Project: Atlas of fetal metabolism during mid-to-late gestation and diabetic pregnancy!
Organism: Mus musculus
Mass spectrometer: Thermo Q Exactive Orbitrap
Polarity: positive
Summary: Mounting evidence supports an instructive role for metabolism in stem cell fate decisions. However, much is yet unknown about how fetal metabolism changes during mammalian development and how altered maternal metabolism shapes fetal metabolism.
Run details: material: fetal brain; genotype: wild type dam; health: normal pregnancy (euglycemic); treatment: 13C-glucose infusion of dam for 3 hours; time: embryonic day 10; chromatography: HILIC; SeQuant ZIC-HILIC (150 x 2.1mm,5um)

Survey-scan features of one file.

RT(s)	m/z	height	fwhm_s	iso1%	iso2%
1203	147.1126	5.6e3	326	-	-
1203	143.0107	3.5e3	18	-	-
1203	206.1387	3.3e3	36	-	-
1206	163.0326	1.7e4	297	-	-
1206	212.1381	1.1e4	151	-	-
1206	352.9364	3.5e3	29	-	-
1210	437.8979	7.2e3	258	-	-
1213	187.1075	3.3e3	32	-	-
1217	258.9279	5.5e3	269	-	-
1217	212.0489	4.9e3	39	-	-
1217	331.9435	4.6e3	201	-	-
1217	116.1072	3.8e3	74	-	-
1220	212.1743	3.7e4	18	-	-
1220	206.1022	4.2e3	168	-	-
1220	88.0583	3.6e3	67	-	-
1220	298.9211	3.5e3	82	-	-
1220	445.0544	3.1e3	21	-	-
1224	195.9739	8.4e3	265	-	-
1224	257.9668	7.0e3	275	-	-
1224	137.0807	3.5e3	32	-	-
1224	216.1593	3.2e3	39	-	-
1228	178.9684	1.3e4	273	-	-
1228	222.9458	8.0e3	280	-	-
1228	284.2940	3.8e3	61	-	-
1231	212.0162	2.0e4	18	-	-
1231	294.0245	7.7e3	272	-	-
1231	123.0071	6.7e3	276	-	-
1231	84.0813	3.5e3	32	-	-
1235	335.9062	5.2e3	244	-	-
1235	300.2012	4.3e3	57	-	-
1235	129.0658	4.0e3	110	-	-
1238	212.0715	6.4e3	53	-	-
1242	148.0965	5.8e3	326	-	-
1242	419.8915	3.9e3	25	-	-
1242	277.9709	3.8e3	25	-	-
1245	100.0396	3.8e3	145	-	-
1249	101.0600	4.3e3	125	-	-
1249	240.1702	3.7e3	46	-	-
1249	187.1075	3.3e3	21	-	-
1253	142.0054	2.1e4	287	-	-
1253	145.0187	2.0e4	339	-	-
1253	188.0916	5.2e3	283	-	-
1253	538.8381	4.8e3	192	-	-
1253	207.0726	4.4e3	78	-	-
1253	271.2260	3.8e3	39	-	-
1253	226.0972	3.7e3	53	-	-
1256	212.1083	1.2e4	168	-	-
1256	165.0702	7.6e3	301	-	-
1256	304.9860	5.4e3	247	-	-
1259	273.9594	5.4e4	293	-	-
1259	250.9936	4.4e4	282	-	-
1259	216.0476	1.2e4	280	-	-
1259	337.9397	8.9e3	269	-	-
1259	419.9142	8.4e3	243	-	-
1259	281.9699	8.0e3	262	-	-
1259	118.0057	6.3e3	269	-	-
1259	113.0599	5.4e3	325	-	-
1259	201.1233	5.2e3	308	-	-
1259	196.0391	4.7e3	211	-	-
1259	201.0297	3.7e3	70	-	-
1259	154.9475	3.3e3	28	-	-
1263	197.0166	8.8e4	297	-	-
1263	212.0119	5.2e4	35	-	-
1263	277.9568	1.3e4	275	-	-
1263	325.9597	1.1e4	243	-	-
1263	282.9245	6.9e3	255	-	-
1263	118.0522	5.4e3	42	-	-
1263	313.9540	4.2e3	137	-	-
1263	195.0050	4.1e3	195	-	-
1263	171.0530	4.0e3	42	-	-
1263	397.9061	3.8e3	21	-	-
1263	355.9454	3.8e3	140	-	-
1266	147.0762	4.2e3	129	-	-
1266	447.3457	3.6e3	42	-	-
1270	195.9826	3.4e4	283	-	-
1270	180.0442	3.0e4	314	-	-
1270	260.9969	1.2e4	262	-	-
1270	82.0143	7.1e3	294	-	-
1270	199.0141	5.1e3	258	-	-
1270	352.9365	4.5e3	42	-	-
1273	212.1272	4.8e4	64	-	-
1273	212.0589	4.2e4	14	-	-
1273	203.0063	1.5e4	275	-	-
1273	120.0237	1.4e4	316	-	-
1273	212.0702	8.2e3	84	-	-
1273	259.9622	7.9e3	273	-	-
1273	274.9588	7.6e3	283	-	-
1273	253.9660	5.4e3	193	-	-
1273	198.0164	4.8e3	258	-	-
1273	143.0701	4.6e3	179	-	-
1273	204.1595	3.7e3	28	-	-
1273	200.2009	3.6e3	42	-	-
1273	300.2010	3.3e3	56	-	-
1277	360.9014	5.2e3	176	-	-
1277	175.9897	4.9e3	226	-	-
1277	220.1772	4.5e3	145	-	-
1281	133.0971	9.1e3	268	-	-
1281	212.0501	7.7e3	31	-	-
1281	352.9706	6.1e3	240	-	-
1281	138.0704	5.6e3	262	-	-
1281	275.9561	4.2e3	60	-	-
1281	200.9505	3.7e3	56	-	-
1281	445.0538	3.5e3	28	-	-
1284	155.9900	6.9e3	273	-	-
1284	284.2940	4.6e3	56	-	-
1287	245.0194	1.0e4	269	-	-
1287	142.0516	7.5e3	294	-	-
1287	171.0885	5.7e3	60	-	-
1287	299.9553	4.1e3	28	-	-
1291	174.0007	3.2e4	276	-	-
1291	274.9932	2.8e4	292	-	-
1291	188.1754	2.3e4	105	-	-
1291	156.0025	1.5e4	262	-	-
1291	212.0525	1.2e4	139	-	-
1291	196.9666	1.1e4	283	-	-
1291	277.9713	4.7e3	105	-	-
1291	224.9408	3.7e3	91	-	-
1291	192.1592	3.6e3	53	-	-
1291	213.1804	3.6e3	25	-	-
1295	212.0148	5.4e4	10	-	-
1295	183.0271	4.0e3	84	-	-
1295	180.9639	3.9e3	28	-	-
1295	421.3205	3.2e3	35	-	-
1298	196.1175	5.1e3	305	-	-
1302	212.1293	4.5e4	56	-	-
1302	244.1171	5.6e3	279	-	-
1302	124.0437	5.0e3	280	-	-
1302	118.1004	4.8e3	126	-	-
1302	216.1228	3.9e3	49	-	-
1305	180.0025	9.3e3	273	-	-
1305	201.9934	3.7e3	28	-	-
1305	147.1683	3.5e3	32	-	-
1309	81.0175	9.7e3	336	-	-
1309	297.9475	5.0e3	182	-	-
1309	117.0912	3.3e3	14	-	-
1312	212.1754	5.5e4	63	-	-
1312	215.9732	1.6e4	276	-	-
1312	168.0435	1.4e4	315	-	-
1312	199.9798	1.2e4	272	-	-
1312	203.9932	1.2e4	265	-	-
1312	415.9153	4.3e3	158	-	-
1312	232.1176	3.7e3	38	-	-
1312	161.9986	3.3e3	31	-	-
1316	341.9370	5.9e3	243	-	-
1316	188.0240	5.5e3	151	-	-
1316	174.1599	5.0e3	53	-	-
1316	191.0272	4.8e3	104	-	-
1319	450.0097	5.1e3	237	-	-
1319	176.1279	3.9e3	21	-	-
1319	226.0971	3.8e3	38	-	-
1322	403.9368	1.3e4	250	-	-
1322	212.1389	1.1e4	31	-	-
1322	319.9289	4.6e3	248	-	-
1322	299.9555	4.1e3	35	-	-
1322	118.0907	3.0e3	31	-	-
1326	183.0977	7.3e3	287	-	-
1326	239.9317	4.2e3	20	-	-
1326	538.8381	3.5e3	24	-	-
1329	212.0593	5.0e4	35	-	-
1329	95.0399	1.5e4	189	-	-
1329	167.0465	1.2e4	294	-	-
1329	453.9018	8.8e3	257	-	-
1329	219.9708	8.6e3	258	-	-
1329	217.0065	5.9e3	229	-	-
1329	271.0898	4.4e3	151	-	-
1329	277.0943	4.3e3	66	-	-
1329	321.9118	4.3e3	31	-	-
1329	161.0920	3.6e3	70	-	-
1333	119.0397	1.3e5	311	-	-
1333	182.0234	6.7e4	308	-	-
1333	212.1772	6.4e4	48	-	-
1333	121.0189	2.5e4	254	-	-
1333	163.0292	2.0e4	316	-	-
1333	125.0379	1.5e4	308	-	-
1333	124.0411	1.3e4	305	-	-
1333	157.0283	1.3e4	286	-	-
1333	139.0292	1.2e4	172	-	-
1333	162.0451	1.1e4	265	-	-
1333	174.0131	7.7e3	262	-	-
1333	263.9599	7.2e3	251	-	-
1333	180.0863	6.6e3	284	-	-
1333	125.0194	6.3e3	258	-	-
1333	164.0245	6.3e3	147	-	-
1333	178.9927	5.2e3	172	-	-
1333	206.1022	4.2e3	87	-	-
1333	201.0296	3.8e3	38	-	-
1333	348.9775	3.7e3	28	-	-
1333	123.1168	3.2e3	35	-	-
1336	199.9957	2.4e4	276	-	-
1336	233.9672	1.9e4	286	-	-
1336	195.9771	9.0e3	118	-	-
1336	162.0758	8.0e3	329	-	-
1336	375.9243	6.8e3	254	-	-
1336	260.9426	5.3e3	208	-	-
1336	251.9928	4.9e3	197	-	-
1336	96.0240	4.3e3	91	-	-
1336	275.9560	4.3e3	45	-	-
1336	254.0628	4.0e3	38	-	-
1336	370.2328	3.8e3	38	-	-
1340	173.0167	3.4e4	268	-	-
1340	251.9776	2.3e4	285	-	-
1340	247.9825	2.1e4	269	-	-
1340	282.9724	8.9e3	182	-	-
1340	437.9240	8.8e3	261	-	-
1340	143.0301	8.4e3	218	-	-
1340	182.0287	7.4e3	143	-	-
1340	224.0753	5.3e3	115	-	-
1340	127.0753	4.0e3	42	-	-
1340	169.0857	4.0e3	105	-	-
1340	187.1075	3.4e3	31	-	-
1343	165.0673	1.7e4	311	-	-
1343	269.0039	1.5e4	260	-	-
1343	195.0049	4.0e3	28	-	-
1343	289.9333	3.7e3	28	-	-
1343	100.0396	3.7e3	21	-	-
1343	359.9467	3.3e3	28	-	-
1347	104.0990	4.2e3	52	-	-
1347	213.1809	4.0e3	52	-	-
1347	206.1386	3.9e3	112	-	-
1347	137.0808	3.8e3	94	-	-
1347	227.0622	3.7e3	59	-	-
1347	80.0251	3.2e3	21	-	-
1350	140.9969	1.9e4	272	-	-
1350	155.9816	5.9e3	218	-	-
1350	84.0449	4.8e3	176	-	-
1350	129.0658	4.2e3	45	-	-
1350	220.1771	4.1e3	28	-	-
1350	159.1014	3.9e3	31	-	-
1354	190.1437	5.3e3	276	-	-
1354	207.0728	4.5e3	52	-	-
1354	164.1279	3.9e3	31	-	-
1354	176.1278	3.3e3	24	-	-
1357	139.0177	1.6e5	308	5	-
1357	164.0666	1.5e5	322	-	-
1357	123.0404	1.1e5	322	-	-
1357	166.0460	1.0e5	311	-	-
1357	141.0507	6.5e4	301	-	-
1357	97.9917	4.9e4	300	-	-
1357	135.0666	3.2e4	224	-	-
1357	166.0642	2.3e4	307	-	-
1357	197.0085	2.3e4	254	-	-
1357	239.9637	1.8e4	265	-	-
1357	240.9975	1.2e4	218	-	-
1357	130.0498	1.2e4	296	-	-
1357	312.9995	1.0e4	189	-	-
1357	143.0483	1.0e4	283	-	-
1357	180.0616	9.8e3	258	-	-
1357	223.9859	9.6e3	272	-	-
1357	159.0075	8.6e3	175	-	-
1357	116.0020	7.9e3	283	-	-
1357	225.0199	7.6e3	225	-	-
1357	100.0247	7.2e3	283	-	-
1357	124.0039	6.9e3	283	-	-
1357	212.9853	5.3e3	229	-	-
1357	171.0886	5.2e3	31	-	-
1357	139.9819	4.9e3	73	-	-
1357	171.1202	4.3e3	243	-	-
1357	88.0582	3.3e3	34	-	-
1360	122.0064	5.7e4	286	-	-
1360	212.0116	5.2e4	13	-	-
1360	137.9837	5.0e4	286	-	-
1360	162.9288	3.9e4	290	-	-
1360	96.9577	2.1e4	279	-	-
1360	136.9497	2.0e4	286	-	-
1360	290.0339	1.6e4	257	-	-
1360	198.0968	1.4e4	128	-	-
1360	304.9361	1.2e4	268	-	-
1360	261.9454	1.1e4	272	-	-
1360	220.9190	9.8e3	265	-	-
1360	212.0721	8.7e3	55	-	-
1360	284.9874	8.1e3	197	-	-
1360	267.9759	6.9e3	265	-	-
1360	202.9177	5.8e3	24	-	-
1360	221.0229	5.8e3	229	-	-
1360	219.9887	5.5e3	265	-	-
1360	143.0107	4.4e3	133	-	-
1360	200.9318	4.2e3	108	-	-
1364	212.1292	5.9e4	58	-	-
1364	212.1030	2.8e4	114	-	-
1364	275.0903	2.5e4	232	-	-
1364	274.0563	2.1e4	268	-	-
1364	291.0679	2.1e4	239	-	-
1367	257.1526	7.9e4	304	11	-
1367	350.3257	1.9e4	23	-	-
1367	212.0749	1.2e4	34	-	-
1367	192.1670	8.0e3	24	-	-
1371	212.0139	7.9e4	20	-	-
1371	250.0505	7.4e4	34	-	-
1371	284.1961	4.1e4	350	-	-
1371	339.2634	3.8e4	24	-	-
1371	351.9365	3.7e4	282	-	-
1371	304.2475	3.3e4	27	-	-
1371	288.2526	3.2e4	23	-	-
1371	374.9024	2.1e4	296	-	-
1371	418.8922	2.0e4	296	-	-
1371	438.3779	1.7e4	31	-	-
1371	212.1083	1.6e4	121	-	-
1371	428.2747	1.4e4	30	-	-
1371	373.9442	1.4e4	274	-	-
1371	212.0331	1.3e4	59	-	-
1371	460.2683	1.3e4	17	-	-
1371	212.1187	1.2e4	34	-	-
1371	408.3675	1.2e4	20	-	-
1371	126.0526	1.1e4	20	-	-
1371	452.3932	8.8e3	13	-	-
1371	256.9830	8.4e3	20	-	-
1374	279.1585	2.2e5	23	18	-
1374	432.2371	1.4e5	23	26	-
1374	290.2683	1.3e5	23	16	-
1374	278.2108	1.2e5	23	17	-
1374	415.2106	9.2e4	23	26	-
1374	295.2373	6.7e4	23	19	-
1374	205.0857	4.6e4	27	-	-
1374	346.9810	3.4e4	260	-	-
1374	332.2786	3.3e4	23	-	-
1374	244.2266	2.8e4	23	-	-
1374	430.8870	2.8e4	17	-	-
1374	315.2523	2.7e4	20	-	-
1374	293.2216	2.3e4	20	-	-
1374	375.9365	2.2e4	27	-	-
1374	267.2060	2.2e4	17	-	-
1374	258.2058	2.1e4	23	-	-
1374	445.9167	2.1e4	14	-	-
1374	378.8997	2.0e4	27	-	-
1374	330.2167	2.0e4	23	-	-
1374	316.2839	1.6e4	23	-	-
1374	545.9979	1.6e4	23	-	-
1374	394.3520	1.6e4	20	-	-
1374	173.1283	1.5e4	210	-	-
1374	452.8801	1.5e4	23	-	-
1374	316.1874	1.4e4	20	-	-
1374	294.2060	1.4e4	17	-	-
1374	257.2215	1.4e4	20	-	-
1374	306.2995	1.2e4	17	-	-
1374	286.2735	1.2e4	17	-	-
1374	482.4038	1.2e4	17	-	-
1374	268.1900	1.1e4	17	-	-
1374	287.2211	8.8e3	31	-	-
1374	541.0427	8.4e3	14	-	-
1374	149.0596	8.3e3	31	-	-
1377	149.0232	1.5e5	23	10	-
1377	314.1460	1.2e5	24	10	-
1377	228.2318	6.1e4	20	-	-
1377	330.1692	5.5e4	24	22	-
1377	224.2005	4.7e4	20	-	-
1377	209.0686	4.5e4	38	-	-
1377	272.2579	4.1e4	20	-	-
1377	258.2422	3.6e4	23	-	-
1377	222.1486	3.3e4	20	-	-
1377	231.1159	3.2e4	23	-	-
1377	447.9132	3.1e4	17	-	-
1377	406.2215	2.9e4	23	-	-
1377	449.9108	2.8e4	17	-	-
1377	318.2996	2.8e4	23	-	-
1377	300.2889	2.6e4	20	-	-
1377	432.8844	2.5e4	17	-	-
1377	216.1956	2.5e4	23	-	-
1377	353.2653	2.4e4	17	-	-
1377	162.1123	2.4e4	23	-	-
1377	381.2965	2.2e4	20	-	-
1377	423.2481	2.2e4	27	-	-
1377	262.2372	2.2e4	20	-	-
1377	214.1798	2.2e4	27	-	-
1377	198.1851	1.9e4	24	-	-
1377	376.3413	1.9e4	24	-	-
1377	246.1959	1.8e4	20	-	-
1377	177.1271	1.8e4	23	-	-
1377	234.1849	1.8e4	23	-	-
1377	240.1703	1.7e4	23	-	-
1377	161.0959	1.7e4	23	-	-
1377	86.0605	1.7e4	48	-	-
1377	211.1691	1.7e4	20	-	-
1377	174.1487	1.6e4	27	-	-
1377	313.1896	1.6e4	20	-	-
1377	428.8900	1.6e4	17	-	-
1377	348.3099	1.5e4	14	-	-
1377	230.2109	1.5e4	17	-	-
1377	370.9812	1.5e4	34	-	-
1377	256.2265	1.5e4	20	-	-
1377	299.2575	1.4e4	17	-	-
1377	208.1693	1.4e4	13	-	-
1377	680.4782	1.4e4	20	-	-
1377	336.3253	1.4e4	17	-	-
1377	91.0547	1.4e4	24	-	-
1377	310.2006	1.3e4	23	-	-
1377	336.1799	1.3e4	27	-	-
1377	265.1906	1.2e4	13	-	-
1377	91.0540	1.2e4	34	-	-
1377	255.2316	1.2e4	23	-	-
1377	358.2003	1.1e4	13	-	-
1377	283.2625	1.1e4	14	-	-
1377	328.2012	1.1e4	20	-	-
1377	170.1537	9.8e3	24	-	-
1377	264.1953	9.8e3	13	-	-
1377	270.2789	9.8e3	13	-	-
1377	193.1585	9.4e3	31	-	-
1377	280.9831	9.4e3	48	-	-
1377	243.1374	9.2e3	17	-	-
1377	242.1746	9.0e3	20	-	-
1377	424.3619	8.9e3	17	-	-
